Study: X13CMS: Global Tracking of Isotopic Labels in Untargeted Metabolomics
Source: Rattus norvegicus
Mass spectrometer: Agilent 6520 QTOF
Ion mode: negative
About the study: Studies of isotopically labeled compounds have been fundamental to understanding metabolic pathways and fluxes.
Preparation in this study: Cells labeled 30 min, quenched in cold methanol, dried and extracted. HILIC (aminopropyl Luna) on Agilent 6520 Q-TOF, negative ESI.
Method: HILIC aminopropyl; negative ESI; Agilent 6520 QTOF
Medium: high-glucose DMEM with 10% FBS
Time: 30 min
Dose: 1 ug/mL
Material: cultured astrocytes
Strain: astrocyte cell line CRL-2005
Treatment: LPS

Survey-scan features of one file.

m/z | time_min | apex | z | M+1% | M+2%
266.999 | 9.27 | 2.0e5 | - | - | -
258.980 | 9.27 | 2.0e4 | - | - | -
265.001 | 9.28 | 2.0e5 | - | - | -
80.917 | 9.28 | 1.9e5 | - | - | -
78.919 | 9.28 | 1.8e5 | - | - | -
146.081 | 9.33 | 1.3e4 | - | - | -
211.080 | 9.50 | 1.9e4 | - | - | -
376.145 | 9.60 | 1.9e4 | 1 | 26 | -
351.152 | 9.63 | 3.0e5 | - | - | -
261.082 | 9.63 | 2.3e4 | - | - | -
344.132 | 9.64 | 2.0e5 | 1 | 17 | -
165.074 | 9.68 | 2.6e5 | - | - | -
352.153 | 9.71 | 6.1e4 | - | - | -
147.044 | 9.72 | 4.7e4 | - | - | -
164.071 | 9.75 | 2.5e6 | - | - | -
538.189 | 9.77 | 1.2e4 | - | - | -
329.151 | 9.82 | 1.8e4 | - | - | -
260.058 | 9.83 | 1.8e4 | - | - | -
248.074 | 9.89 | 7.2e4 | - | - | -
353.136 | 10.08 | 1.3e4 | - | - | -
303.150 | 10.13 | 3.8e4 | - | - | -
465.161 | 10.18 | 1.6e4 | - | - | -
279.081 | 10.24 | 3.0e4 | 1 | 21 | 12
302.153 | 10.25 | 4.4e5 | - | - | -
139.983 | 10.30 | 2.4e4 | - | - | -
301.148 | 10.30 | 2.3e4 | - | - | -
335.130 | 10.35 | 4.1e4 | - | - | -
333.119 | 10.39 | 2.5e4 | - | - | -
232.052 | 10.39 | 1.3e4 | 1 | 15 | -
336.123 | 10.44 | 2.9e4 | - | - | -
334.127 | 10.50 | 4.3e5 | - | - | -
255.130 | 10.55 | 1.8e4 | - | - | -
319.076 | 10.61 | 1.2e4 | - | - | -
117.074 | 10.63 | 1.0e5 | - | - | -
118.072 | 10.71 | 1.6e4 | - | - | -
116.071 | 10.72 | 1.7e6 | - | - | -
61.989 | 10.72 | 7.4e4 | - | - | -
212.059 | 10.74 | 2.4e4 | - | - | -
287.102 | 10.75 | 1.8e4 | - | - | -
301.094 | 10.93 | 1.9e4 | - | - | -
176.038 | 10.99 | 2.3e4 | - | - | -
46.997 | 11.08 | 3.0e4 | - | - | -
150.040 | 11.13 | 3.4e4 | - | - | -
148.043 | 11.16 | 7.4e5 | - | - | -
374.119 | 11.18 | 1.6e4 | - | - | -
329.110 | 11.19 | 1.4e4 | - | - | -
328.106 | 11.27 | 9.3e4 | - | - | -
378.147 | 11.32 | 8.8e4 | - | - | -
297.134 | 11.32 | 1.2e4 | - | - | -
193.066 | 11.33 | 4.7e4 | - | - | -
131.074 | 11.33 | 1.7e4 | - | - | -
379.149 | 11.36 | 1.2e4 | - | - | -
192.065 | 11.38 | 3.7e5 | - | - | -
372.127 | 11.38 | 3.1e4 | - | - | -
342.143 | 11.38 | 1.5e4 | - | - | -
389.163 | 11.39 | 1.5e5 | 1 | 15 | -
560.219 | 11.41 | 1.3e4 | - | - | -
296.133 | 11.44 | 8.3e4 | - | - | -
383.143 | 11.44 | 7.7e4 | - | - | -
429.153 | 11.44 | 2.4e4 | 1 | 28 | -
407.169 | 11.44 | 2.1e4 | 1 | 28 | -
203.081 | 11.46 | 6.0e5 | 1 | 12 | 1
153.065 | 11.46 | 1.5e4 | - | - | -
465.218 | 11.51 | 3.4e4 | 1 | 25 | -
384.147 | 11.51 | 1.7e4 | - | - | -
299.074 | 11.51 | 1.4e4 | - | - | -
356.131 | 11.52 | 4.0e4 | - | - | -
135.030 | 11.55 | 1.5e5 | - | - | -
158.081 | 11.77 | 2.3e4 | - | - | -
160.043 | 11.79 | 1.5e4 | - | - | -
235.072 | 11.85 | 1.6e4 | - | - | -
166.017 | 11.88 | 5.6e4 | - | - | -
152.001 | 12.07 | 3.4e4 | 1 | 6 | 6
175.042 | 12.07 | 2.3e4 | - | - | -
94.980 | 12.15 | 4.2e4 | - | - | -
242.174 | 12.24 | 1.7e4 | - | - | -
285.099 | 12.26 | 1.8e4 | - | - | -
265.000 | 12.37 | 1.3e4 | - | - | -
78.919 | 12.38 | 2.8e4 | - | - | -
266.999 | 12.40 | 1.3e4 | - | - | -
80.917 | 12.43 | 2.7e4 | - | - | -
124.991 | 12.43 | 2.2e4 | - | - | -
157.060 | 12.46 | 1.6e4 | - | - | -
155.000 | 12.49 | 5.3e4 | 1 | 9 | -
207.068 | 12.51 | 2.7e4 | - | - | -
256.234 | 12.66 | 1.8e4 | - | - | -
283.112 | 12.68 | 6.3e4 | - | - | -
131.066 | 12.68 | 2.0e4 | - | - | -
261.129 | 12.72 | 3.7e4 | 1 | 13 | -
179.055 | 12.74 | 4.5e5 | 1 | 7 | -
392.197 | 12.74 | 1.3e4 | - | - | -
112.985 | 12.76 | 2.6e4 | 1 | 3 | -
359.117 | 12.79 | 2.5e4 | - | - | -
310.125 | 12.80 | 7.7e4 | - | - | -
178.049 | 12.85 | 4.5e4 | - | - | -
141.016 | 12.85 | 2.4e4 | - | - | -
103.040 | 12.87 | 2.0e4 | - | - | -
59.015 | 12.93 | 4.1e5 | - | - | -
239.076 | 12.96 | 4.5e5 | - | - | -
240.079 | 13.07 | 4.1e4 | - | - | -
188.020 | 13.10 | 1.7e4 | 1 | 7 | -
879.338 | 13.63 | 1.3e4 | 1 | 40 | -
690.311 | 13.66 | 3.0e4 | 1 | 31 | 42
166.037 | 13.68 | 1.2e5 | - | - | -
297.106 | 13.68 | 5.6e4 | - | - | -
617.201 | 13.68 | 1.3e4 | - | - | -
559.242 | 13.69 | 1.8e4 | 1 | 25 | -
88.040 | 13.72 | 1.7e5 | - | - | -
299.103 | 13.74 | 2.0e4 | - | - | -
357.062 | 13.74 | 1.4e4 | - | - | -
597.299 | 13.80 | 1.3e4 | 1 | 33 | -
217.029 | 13.82 | 1.8e5 | - | - | -
168.035 | 13.82 | 3.7e4 | - | - | -
355.064 | 13.83 | 2.2e4 | - | - | -
294.117 | 13.83 | 1.4e4 | - | - | -
448.303 | 13.85 | 1.4e4 | 1 | 33 | 8
215.031 | 13.87 | 5.6e5 | 1 | 7 | -
218.032 | 13.88 | 1.3e4 | - | - | -
418.109 | 14.04 | 2.0e4 | - | - | -
114.055 | 14.13 | 1.1e5 | - | - | -
96.970 | 14.46 | 2.0e4 | - | - | -
220.052 | 14.52 | 1.3e4 | - | - | -
36.967 | 14.54 | 2.4e4 | - | - | -
345.084 | 14.54 | 1.4e4 | - | - | -
174.044 | 14.57 | 1.4e4 | - | - | -
223.048 | 14.59 | 8.2e4 | - | - | -
247.039 | 14.62 | 5.8e4 | - | - | -
389.122 | 14.62 | 2.6e4 | 1 | 10 | 39
343.086 | 14.63 | 3.2e4 | 1 | 19 | -
221.051 | 14.65 | 2.5e5 | - | - | -
263.071 | 14.65 | 1.3e4 | 1 | 16 | -
475.181 | 14.65 | 1.2e4 | 1 | 22 | -
249.025 | 14.66 | 9.4e4 | 1 | 8 | -
261.054 | 14.66 | 2.3e4 | - | - | -
352.119 | 14.66 | 2.0e4 | - | - | -
124.007 | 14.68 | 7.3e5 | 1 | 3 | 4
34.970 | 14.68 | 5.2e4 | - | - | -
79.957 | 14.68 | 4.4e4 | - | - | -
271.002 | 14.69 | 1.0e5 | 1 | 7 | 10
132.011 | 14.69 | 3.5e4 | 1 | 7 | 6
417.998 | 14.69 | 1.9e4 | - | - | -
181.964 | 14.71 | 1.1e5 | 1 | 4 | 37
328.960 | 14.71 | 2.0e4 | - | - | -
386.919 | 14.71 | 1.4e4 | - | - | -
475.955 | 14.71 | 1.2e4 | - | - | -
94.925 | 14.73 | 9.3e4 | - | - | -
239.923 | 14.73 | 2.1e4 | - | - | -
297.881 | 14.73 | 1.8e4 | - | - | -
357.836 | 14.73 | 1.8e4 | - | - | -
299.878 | 14.73 | 1.8e4 | - | - | -
150.885 | 14.73 | 1.7e4 | - | - | -
152.882 | 14.73 | 1.6e4 | - | - | -
241.920 | 14.73 | 1.5e4 | - | - | -
96.922 | 14.73 | 1.4e4 | - | - | -
355.840 | 14.73 | 1.3e4 | - | - | -
92.928 | 14.74 | 1.5e5 | - | - | -
273.124 | 14.74 | 4.9e4 | 2 | 28 | -
268.799 | 14.74 | 1.9e4 | - | - | -
266.802 | 14.74 | 1.3e4 | - | - | -
270.796 | 14.74 | 1.2e4 | - | - | -
185.075 | 14.77 | 4.4e4 | - | - | -
102.956 | 14.77 | 2.7e4 | - | - | -
44.999 | 14.77 | 2.4e4 | - | - | -
127.000 | 14.79 | 9.8e4 | 1 | 4 | -
206.009 | 14.79 | 4.4e4 | - | - | -
348.964 | 14.79 | 1.2e4 | - | - | -
373.007 | 14.80 | 3.9e4 | 1 | 11 | -
291.005 | 14.80 | 3.5e4 | - | - | -
455.010 | 14.80 | 3.0e4 | 1 | 17 | -
537.012 | 14.80 | 2.6e4 | 1 | 17 | -
209.003 | 14.80 | 1.8e4 | - | - | -
196.058 | 14.80 | 1.8e4 | 1 | 10 | -
338.934 | 14.80 | 1.7e4 | - | - | -
420.937 | 14.80 | 1.4e4 | - | - | -
619.015 | 14.82 | 1.9e4 | 1 | 19 | -
701.016 | 14.84 | 1.6e4 | 1 | 26 | -
59.015 | 15.04 | 4.8e5 | 1 | 2 | -
738.993 | 15.13 | 1.4e4 | - | - | -
1018.994 | 15.20 | 1.8e4 | - | - | -
224.022 | 15.27 | 2.2e4 | - | - | -
936.993 | 15.29 | 2.1e4 | - | - | -
143.021 | 15.30 | 1.8e4 | - | - | -
820.995 | 15.32 | 1.2e4 | - | - | -
879.035 | 15.37 | 6.6e4 | - | - | -
962.037 | 15.38 | 1.3e4 | 1 | 33 | -
867.010 | 15.40 | 1.4e4 | - | - | -
1031.014 | 15.40 | 1.3e4 | - | - | -
908.021 | 15.41 | 1.5e4 | - | - | -
141.016 | 15.43 | 1.8e6 | 1 | 5 | -
470.029 | 15.43 | 6.7e4 | 1 | 27 | -
388.027 | 15.43 | 6.3e4 | - | - | -
306.024 | 15.43 | 4.6e4 | - | - | -
1100.995 | 15.43 | 1.4e4 | - | - | -
633.031 | 15.45 | 3.7e5 | - | - | -
797.034 | 15.45 | 9.9e4 | 1 | 24 | -
920.028 | 15.45 | 1.6e4 | - | - | -
717.037 | 15.46 | 1.7e4 | - | - | -
949.013 | 15.46 | 1.5e4 | 1 | 55 | -
223.019 | 15.48 | 3.1e5 | - | - | -
715.033 | 15.48 | 3.0e5 | - | - | -
